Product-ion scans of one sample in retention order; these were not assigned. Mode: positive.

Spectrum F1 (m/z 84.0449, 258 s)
ProductMz	RelativeIntensity
56.050	20
84.045	100

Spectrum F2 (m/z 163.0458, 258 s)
ProductMz	RelativeIntensity
56.965	3
80.945	11
84.960	4
98.956	5
105.034	11
116.966	23
117.070	3
122.019	7
138.034	7
139.982	33
140.030	100
145.065	5
163.046	56

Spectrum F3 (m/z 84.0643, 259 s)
ProductMz	RelativeIntensity
56.050	100
63.063	3

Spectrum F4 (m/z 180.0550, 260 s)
ProductMz	RelativeIntensity
54.035	2
56.965	100
97.992	25
105.034	5
116.002	14
139.017	3
156.974	2
174.985	14

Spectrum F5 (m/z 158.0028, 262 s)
ProductMz	RelativeIntensity
56.966	8
78.998	26
97.008	67
106.992	52
112.076	3
112.112	3
120.024	7
125.002	100
130.008	11
148.018	14
158.003	3

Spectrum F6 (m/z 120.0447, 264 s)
ProductMz	RelativeIntensity
61.992	5
74.061	5
102.092	100
103.055	7
120.045	22

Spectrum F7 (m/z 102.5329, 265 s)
ProductMz	RelativeIntensity
56.965	100
70.013	12
79.018	41
88.023	17

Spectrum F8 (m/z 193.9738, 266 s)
ProductMz	RelativeIntensity
58.066	24
107.049	19
135.044	100
170.958	2

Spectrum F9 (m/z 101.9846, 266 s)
ProductMz	RelativeIntensity
56.965	100
70.013	13
79.018	47
88.024	24

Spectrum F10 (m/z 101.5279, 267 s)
ProductMz	RelativeIntensity
56.965	100
70.013	17
79.018	53
88.023	17

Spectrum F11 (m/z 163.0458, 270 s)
ProductMz	RelativeIntensity
53.039	2
80.946	8
84.960	5
95.050	4
98.956	2
105.034	100
116.966	13
122.019	6
138.034	5
139.982	23
140.030	80
145.065	3
163.046	43

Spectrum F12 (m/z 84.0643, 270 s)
ProductMz	RelativeIntensity
56.050	100
65.060	3
67.055	4

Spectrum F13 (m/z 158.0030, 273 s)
ProductMz	RelativeIntensity
56.965	5
71.060	3
78.997	22
97.008	68
106.992	54
112.076	4
112.112	4
120.023	5
125.003	100
130.008	10
148.018	11

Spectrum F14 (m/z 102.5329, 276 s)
ProductMz	RelativeIntensity
56.965	100
70.013	12
79.018	38
88.024	18

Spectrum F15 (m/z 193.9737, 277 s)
ProductMz	RelativeIntensity
56.965	4
58.066	25
107.049	17
135.044	100
170.958	2

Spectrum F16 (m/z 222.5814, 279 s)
ProductMz	RelativeIntensity
54.035	12
56.965	35
70.981	3
84.996	6
97.992	5
100.023	3
103.007	19
107.976	4
121.017	7
125.986	5
140.002	4
158.012	3
158.970	7
163.018	7
170.012	7
171.991	5
174.985	4
176.980	100
181.028	3
181.986	8
182.012	4
184.028	10
188.023	19
194.991	14
199.996	69
200.022	4
202.039	23
206.034	3

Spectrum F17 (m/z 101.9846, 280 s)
ProductMz	RelativeIntensity
56.965	100
70.013	12
79.018	50
88.024	23

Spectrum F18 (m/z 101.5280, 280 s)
ProductMz	RelativeIntensity
56.965	100
70.013	16
79.018	51
88.024	16

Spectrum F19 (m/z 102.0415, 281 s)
ProductMz	RelativeIntensity
56.965	100
70.013	11
79.018	51
88.024	22

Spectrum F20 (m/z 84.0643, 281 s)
ProductMz	RelativeIntensity
56.050	100
67.055	4
69.015	3

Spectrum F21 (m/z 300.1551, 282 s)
ProductMz	RelativeIntensity
56.955	3
84.977	3
159.043	42
190.007	4
209.055	4
230.930	5
248.939	4
268.053	100
276.905	4
300.155	8

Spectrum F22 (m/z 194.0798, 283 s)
ProductMz	RelativeIntensity
56.965	2
58.066	27
69.971	4
100.025	4
107.049	19
112.025	2
135.044	100
170.958	3
176.071	2

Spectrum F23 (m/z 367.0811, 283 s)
ProductMz	RelativeIntensity
56.965	22
70.981	5
84.960	100
102.970	14
103.007	11
120.981	2
121.018	7
125.986	6
140.002	6
158.013	5
163.018	2
184.028	6
188.023	6
191.013	24
202.039	15
209.023	23
210.007	9
214.029	2
227.032	2
228.018	15
235.038	8
253.049	4
263.034	10
343.880	5
367.081	43

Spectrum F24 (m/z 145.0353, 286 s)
ProductMz	RelativeIntensity
60.987	5
78.998	7
97.008	10
104.009	4
121.966	3
122.019	100
145.035	11

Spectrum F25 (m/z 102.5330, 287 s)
ProductMz	RelativeIntensity
56.965	100
70.013	13
79.018	41
88.023	17

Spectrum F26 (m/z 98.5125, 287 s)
ProductMz	RelativeIntensity
56.965	100
70.066	2

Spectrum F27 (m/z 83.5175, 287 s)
ProductMz	RelativeIntensity
56.050	100
71.058	76
71.061	70

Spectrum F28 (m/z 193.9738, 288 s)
ProductMz	RelativeIntensity
58.066	28
107.049	19
135.044	100
170.958	2
176.070	2

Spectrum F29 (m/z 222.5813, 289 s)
ProductMz	RelativeIntensity
54.035	6
56.965	17
84.997	2
103.007	8
107.976	2
121.017	4
125.986	2
158.969	6
163.018	4
170.012	3
174.985	4
176.980	100
181.986	8
184.028	5
188.023	10
194.991	13
199.996	75
200.022	2
202.039	12

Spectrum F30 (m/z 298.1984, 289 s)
ProductMz	RelativeIntensity
56.965	3
59.901	2
64.961	2
81.019	100
84.960	15
94.026	37
108.042	11
122.058	3
136.073	4
150.089	15
158.927	11
164.105	12
176.938	11
178.120	13
192.136	11
204.934	4
221.175	38
232.928	13
233.930	5
236.162	20
246.945	3
250.939	6
252.168	3
254.219	3
298.198	17

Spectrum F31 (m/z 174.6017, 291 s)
ProductMz	RelativeIntensity
55.055	4
56.966	22
58.961	25
72.938	8
84.960	100
92.950	43
99.004	12
99.987	17
102.970	13
110.960	4
113.964	27
117.998	9
119.086	4
122.019	19
123.023	11
125.986	7
130.997	7
139.083	7
141.958	8
143.997	9
148.088	27
150.014	9
151.018	15
154.089	7
157.093	8
159.969	10
163.093	12
172.099	4

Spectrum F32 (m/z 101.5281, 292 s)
ProductMz	RelativeIntensity
56.965	100
59.061	2
70.013	17
79.018	51
88.024	17

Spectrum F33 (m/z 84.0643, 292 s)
ProductMz	RelativeIntensity
56.050	100
59.987	3

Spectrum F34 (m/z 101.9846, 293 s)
ProductMz	RelativeIntensity
56.965	100
70.013	10
79.018	50
88.023	24

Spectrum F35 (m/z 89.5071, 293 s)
ProductMz	RelativeIntensity
61.029	33
70.065	6
72.045	8
72.081	100

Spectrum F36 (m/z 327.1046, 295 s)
ProductMz	RelativeIntensity
52.899	2
56.965	2
91.880	2
111.841	2
180.063	2
223.056	2
234.934	8
251.088	3
252.943	10
262.928	47
280.938	21
283.115	43
285.944	9
298.924	4
327.104	100

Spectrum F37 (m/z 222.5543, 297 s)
ProductMz	RelativeIntensity
56.965	23
82.995	5
85.011	2
86.006	2
97.992	7
103.007	3
113.004	3
114.012	3
116.002	3
116.009	2
122.009	5
123.017	2
130.025	2
158.970	7
171.992	4
174.985	4
176.980	100
181.986	8
188.023	2
194.991	14
199.996	72
202.039	3

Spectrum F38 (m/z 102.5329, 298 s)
ProductMz	RelativeIntensity
56.965	100
69.979	4
69.983	3
70.013	12
79.018	45
88.024	16

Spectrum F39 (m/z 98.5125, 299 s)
ProductMz	RelativeIntensity
56.965	100
70.066	2

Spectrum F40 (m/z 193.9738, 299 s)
ProductMz	RelativeIntensity
56.966	4
58.066	26
107.049	19
135.044	100
176.070	2

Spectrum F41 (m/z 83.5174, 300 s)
ProductMz	RelativeIntensity
56.050	80
63.384	40
66.079	51
68.141	41
70.777	59
70.780	100
75.490	39
78.175	56

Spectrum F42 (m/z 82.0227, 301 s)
ProductMz	RelativeIntensity
56.966	100
66.100	3
79.019	14

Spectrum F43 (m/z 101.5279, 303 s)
ProductMz	RelativeIntensity
56.965	100
70.013	17
79.018	51
88.024	17

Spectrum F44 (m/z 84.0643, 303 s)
ProductMz	RelativeIntensity
56.050	100
80.980	4

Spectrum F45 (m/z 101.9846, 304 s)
ProductMz	RelativeIntensity
56.965	100
70.013	14
79.018	47
88.024	20

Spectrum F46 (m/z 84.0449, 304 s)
ProductMz	RelativeIntensity
56.050	23
84.045	100

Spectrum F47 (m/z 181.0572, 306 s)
ProductMz	RelativeIntensity
56.965	94
70.943	4
71.953	3
84.960	18
88.953	3
93.069	3
97.991	20
98.976	100
107.085	3
111.968	27
116.002	6
116.986	99
129.978	3
134.997	67
139.039	3
140.002	21
147.847	3
152.995	4
153.006	4
158.013	19
162.148	3
181.056	6

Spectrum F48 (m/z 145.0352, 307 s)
ProductMz	RelativeIntensity
60.987	4
78.998	7
97.008	11
104.009	4
121.966	5
122.019	100
140.030	2
145.035	14

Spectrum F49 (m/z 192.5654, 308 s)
ProductMz	RelativeIntensity
56.965	30
103.007	3
105.070	8
107.007	5
111.999	7
116.013	2
121.005	55
128.020	8
130.010	100
133.065	7
139.015	22
142.020	6
144.020	29
149.023	10
153.026	23
158.040	7
167.041	6
181.057	5

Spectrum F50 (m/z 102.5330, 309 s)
ProductMz	RelativeIntensity
56.965	100
70.013	14
79.018	37
88.024	23

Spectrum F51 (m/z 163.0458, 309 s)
ProductMz	RelativeIntensity
56.965	4
57.071	4
80.946	6
84.960	5
105.033	8
116.966	10
122.019	8
129.062	3
138.034	8
139.982	21
140.030	100
156.033	3
163.046	59

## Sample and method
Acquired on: Q Exactive Plus
Method: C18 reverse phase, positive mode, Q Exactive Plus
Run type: pooled QC
Title: Universtiy of Oklahoma USA soils 2019
